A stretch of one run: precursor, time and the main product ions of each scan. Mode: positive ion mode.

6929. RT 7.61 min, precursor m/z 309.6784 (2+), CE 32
• {110.0714, 0.26}
• {208.8834, 0.14}
• {218.8686, 0.16}
• {255.1772, 0.59}
• {262.8917, 0.13}
• {264.1844, 0.28}
• {278.1812, 0.61}
• {278.6712, 0.13}
• {287.1856, 1.00}
• {301.1829, 0.21}

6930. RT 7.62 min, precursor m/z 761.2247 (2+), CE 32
• {110.0715, 1.00}
• {111.0740, 0.07}
• {120.0811, 0.20}
• {129.1025, 0.19}
• {136.0745, 0.16}
• {395.2026, 0.07}
• {754.3515, 0.12}
• {754.6924, 0.07}
• {905.1060, 0.12}
• {942.8102, 0.07}

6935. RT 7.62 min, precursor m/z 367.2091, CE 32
• {53.3293, 0.20}
• {70.0985, 0.21}
• {80.8113, 0.24}
• {86.0967, 0.29}
• {98.6790, 0.21}
• {164.4518, 0.25}
• {367.2054, 1.00}

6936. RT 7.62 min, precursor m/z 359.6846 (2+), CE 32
• {74.0602, 0.13}
• {84.0446, 0.06}
• {86.0965, 1.00}
• {119.0816, 0.13}
• {132.1020, 0.50}
• {195.0772, 0.07}
• {230.1136, 0.19}
• {245.0753, 0.05}
• {345.1420, 0.12}
• {474.1834, 0.10}

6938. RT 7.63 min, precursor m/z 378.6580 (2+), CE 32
• {86.0965, 0.72}
• {241.0590, 0.06}
• {267.0763, 0.16}
• {300.1033, 0.30}
• {322.1161, 0.09}
• {339.1319, 0.14}
• {356.6449, 1.00}
• {357.1483, 0.25}
• {378.6582, 0.52}
• {599.1970, 0.11}

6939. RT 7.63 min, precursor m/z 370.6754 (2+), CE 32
• {74.0601, 1.00}
• {84.0444, 0.44}
• {86.0965, 0.94}
• {119.0815, 0.48}
• {132.1022, 0.48}
• {230.1127, 0.34}
• {348.6574, 0.20}
• {370.6721, 0.33}
• {496.1688, 0.25}
• {511.2365, 0.36}

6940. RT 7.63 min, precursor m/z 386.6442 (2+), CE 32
• {74.0600, 0.07}
• {86.0965, 1.00}
• {132.1021, 0.35}
• {283.0470, 0.15}
• {309.0610, 0.06}
• {347.1108, 0.10}
• {355.0320, 0.09}
• {364.6299, 0.23}
• {365.1351, 0.07}
• {386.6448, 0.13}

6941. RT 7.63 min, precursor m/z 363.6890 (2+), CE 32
• {86.0965, 1.00}
• {110.0713, 0.11}
• {132.1024, 0.26}
• {167.0921, 0.11}
• {195.0869, 0.22}
• {276.0919, 0.10}
• {281.0315, 0.10}
• {299.0945, 0.15}
• {353.0162, 0.10}
• {376.1594, 0.10}

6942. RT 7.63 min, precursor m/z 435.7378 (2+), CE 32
• {72.0809, 1.00}
• {113.0711, 0.30}
• {114.0550, 0.19}
• {212.1398, 0.82}
• {240.1340, 0.37}
• {251.1396, 0.17}
• {403.2301, 0.41}
• {405.7054, 0.19}
• {532.2742, 0.38}
• {631.3412, 0.60}

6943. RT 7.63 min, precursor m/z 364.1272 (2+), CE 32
• {86.0965, 1.00}
• {110.0711, 0.11}
• {132.1018, 0.32}
• {136.0759, 0.10}
• {195.0878, 0.20}
• {276.0943, 0.10}
• {299.0951, 0.15}
• {345.6796, 0.08}
• {353.0183, 0.10}
• {376.1615, 0.09}

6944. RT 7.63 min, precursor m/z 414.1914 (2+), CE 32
• {60.0448, 0.21}
• {86.0966, 1.00}
• {116.0709, 0.26}
• {132.1018, 0.42}
• {143.0815, 0.19}
• {161.0948, 0.21}
• {186.0891, 0.19}
• {189.0885, 0.20}
• {201.1235, 0.50}
• {343.1628, 0.17}

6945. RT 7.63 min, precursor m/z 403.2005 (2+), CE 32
• {84.0446, 0.13}
• {84.0810, 0.08}
• {86.0965, 1.00}
• {101.0710, 0.08}
• {102.0552, 0.19}
• {116.0711, 0.08}
• {130.0489, 0.07}
• {132.1021, 0.50}
• {195.0879, 0.07}
• {244.0961, 0.08}

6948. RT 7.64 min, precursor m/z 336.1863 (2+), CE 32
• {74.7372, 0.51}
• {110.0708, 0.53}
• {136.0749, 0.98}
• {156.0789, 1.00}
• {218.8678, 0.84}
• {258.8665, 0.79}
• {322.9081, 0.50}
• {362.0353, 0.46}
• {440.0771, 0.48}
• {539.9126, 0.55}

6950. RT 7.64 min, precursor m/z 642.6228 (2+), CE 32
• {101.0708, 0.20}
• {102.0547, 0.21}
• {110.0715, 1.00}
• {120.0809, 0.64}
• {129.1023, 0.54}
• {136.0758, 0.50}
• {221.0994, 0.20}
• {249.0966, 0.30}
• {694.3569, 0.35}
• {743.8965, 0.32}

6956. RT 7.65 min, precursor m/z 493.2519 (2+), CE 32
• {72.0809, 1.00}
• {88.0392, 0.16}
• {113.0711, 0.33}
• {195.1136, 0.16}
• {212.1396, 0.97}
• {240.1342, 0.48}
• {532.2725, 0.71}
• {647.3001, 0.38}
• {746.3682, 0.59}
• {747.3705, 0.18}

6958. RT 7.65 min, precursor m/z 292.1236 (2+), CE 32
• {86.0965, 1.00}
• {225.0194, 0.13}
• {234.6104, 0.49}
• {235.1110, 0.11}
• {243.0288, 0.11}
• {292.1203, 0.73}
• {355.1278, 0.12}
• {381.1098, 0.08}
• {470.1562, 0.40}
• {471.1566, 0.07}

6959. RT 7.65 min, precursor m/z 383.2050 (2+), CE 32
• {175.1190, 1.00}
• {225.0922, 0.34}
• {243.1039, 0.51}
• {304.1617, 0.22}
• {311.0866, 0.27}
• {365.1958, 0.25}
• {374.1997, 0.48}
• {374.6977, 0.19}
• {383.2076, 0.99}
• {459.2196, 0.38}

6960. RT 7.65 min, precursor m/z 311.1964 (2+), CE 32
• {86.0965, 0.29}
• {110.0712, 0.49}
• {156.0768, 0.35}
• {256.1855, 0.54}
• {256.6836, 0.21}
• {265.1909, 0.32}
• {279.1883, 0.47}
• {279.6906, 0.19}
• {288.1929, 1.00}
• {288.6942, 0.31}

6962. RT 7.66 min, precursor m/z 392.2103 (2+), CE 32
• {116.0706, 0.74}
• {120.0808, 1.00}
• {149.0240, 0.24}
• {175.1179, 0.35}
• {243.1050, 0.26}
• {263.1391, 0.42}
• {277.1198, 0.35}
• {374.2005, 0.25}
• {383.2076, 0.19}
• {459.2230, 0.19}

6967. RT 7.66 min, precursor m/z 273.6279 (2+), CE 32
• {110.0717, 0.38}
• {156.0769, 1.00}
• {201.5706, 0.31}
• {202.9122, 0.61}
• {220.8829, 0.32}
• {234.5928, 0.41}
• {255.6174, 0.46}
• {258.8999, 0.93}
• {264.6224, 0.32}
• {331.1210, 0.30}

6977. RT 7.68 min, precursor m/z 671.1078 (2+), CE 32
• {110.0715, 0.52}
• {129.1022, 0.34}
• {187.1446, 0.42}
• {197.1293, 0.33}
• {215.1403, 0.30}
• {460.2815, 0.32}
• {784.7207, 0.87}
• {785.0576, 1.00}
• {785.3928, 0.65}
• {785.7266, 0.37}

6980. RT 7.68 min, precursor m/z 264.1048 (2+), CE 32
• {86.0965, 0.66}
• {206.5910, 0.25}
• {207.0846, 0.15}
• {215.5967, 0.22}
• {255.0986, 0.10}
• {264.1043, 1.00}
• {271.0953, 0.10}
• {317.1011, 0.09}
• {412.1740, 0.09}
• {414.1190, 0.27}

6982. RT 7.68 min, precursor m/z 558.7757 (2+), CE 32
• {86.0964, 0.20}
• {110.0714, 0.30}
• {120.0813, 1.00}
• {267.1348, 0.22}
• {320.6435, 0.18}
• {369.1707, 0.32}
• {411.7170, 0.25}
• {640.2823, 0.71}
• {641.2839, 0.17}
• {850.4164, 0.37}

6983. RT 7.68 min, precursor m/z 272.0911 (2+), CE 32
• {86.0965, 1.00}
• {88.0393, 0.29}
• {115.0755, 0.16}
• {210.0743, 0.11}
• {219.0784, 0.09}
• {240.0843, 0.21}
• {249.0888, 0.30}
• {257.9067, 0.12}
• {258.9041, 0.13}
• {298.9981, 0.33}

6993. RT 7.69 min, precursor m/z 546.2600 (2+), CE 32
• {86.0964, 0.25}
• {120.0813, 1.00}
• {201.1232, 0.33}
• {267.1353, 0.27}
• {399.1985, 0.34}
• {399.6958, 0.24}
• {415.2022, 0.16}
• {615.2492, 0.30}
• {825.3847, 0.29}
• {826.3835, 0.19}

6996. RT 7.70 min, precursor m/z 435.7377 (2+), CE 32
• {81.0697, 0.75}
• {84.0804, 0.78}
• {110.0705, 0.82}
• {114.9117, 0.60}
• {182.4385, 0.56}
• {212.1327, 0.74}
• {302.7770, 1.00}
• {309.8208, 0.74}
• {517.4037, 0.87}

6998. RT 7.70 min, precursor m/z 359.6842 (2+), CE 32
• {86.0964, 0.97}
• {87.0998, 0.37}
• {102.0552, 0.20}
• {181.0617, 0.22}
• {182.0638, 0.29}
• {199.0715, 0.16}
• {217.0818, 0.82}
• {218.0852, 0.94}
• {245.0778, 0.78}
• {246.0809, 1.00}

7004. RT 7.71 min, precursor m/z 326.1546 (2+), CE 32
• {84.0446, 0.08}
• {84.0810, 0.06}
• {86.0965, 0.33}
• {260.6073, 0.10}
• {317.1512, 0.08}
• {317.6438, 0.08}
• {326.1548, 1.00}
• {346.1094, 0.05}
• {410.1230, 0.05}
• {538.2202, 0.05}

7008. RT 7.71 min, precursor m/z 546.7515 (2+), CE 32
• {86.0964, 0.18}
• {120.0813, 1.00}
• {267.1343, 0.28}
• {399.1999, 0.15}
• {399.6920, 0.34}
• {444.2842, 0.12}
• {473.2292, 0.13}
• {537.8124, 0.19}
• {616.2349, 0.21}
• {826.3719, 0.25}

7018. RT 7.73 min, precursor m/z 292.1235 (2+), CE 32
• {86.0967, 1.00}
• {110.0725, 0.28}
• {156.0771, 0.61}
• {206.0707, 0.25}
• {219.8688, 0.45}
• {235.1039, 0.40}
• {260.0831, 0.45}
• {261.8903, 0.30}
• {269.1613, 0.41}
• {277.9231, 0.45}

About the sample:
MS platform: Thermo Q Exactive HF-X Orbitrap
Sample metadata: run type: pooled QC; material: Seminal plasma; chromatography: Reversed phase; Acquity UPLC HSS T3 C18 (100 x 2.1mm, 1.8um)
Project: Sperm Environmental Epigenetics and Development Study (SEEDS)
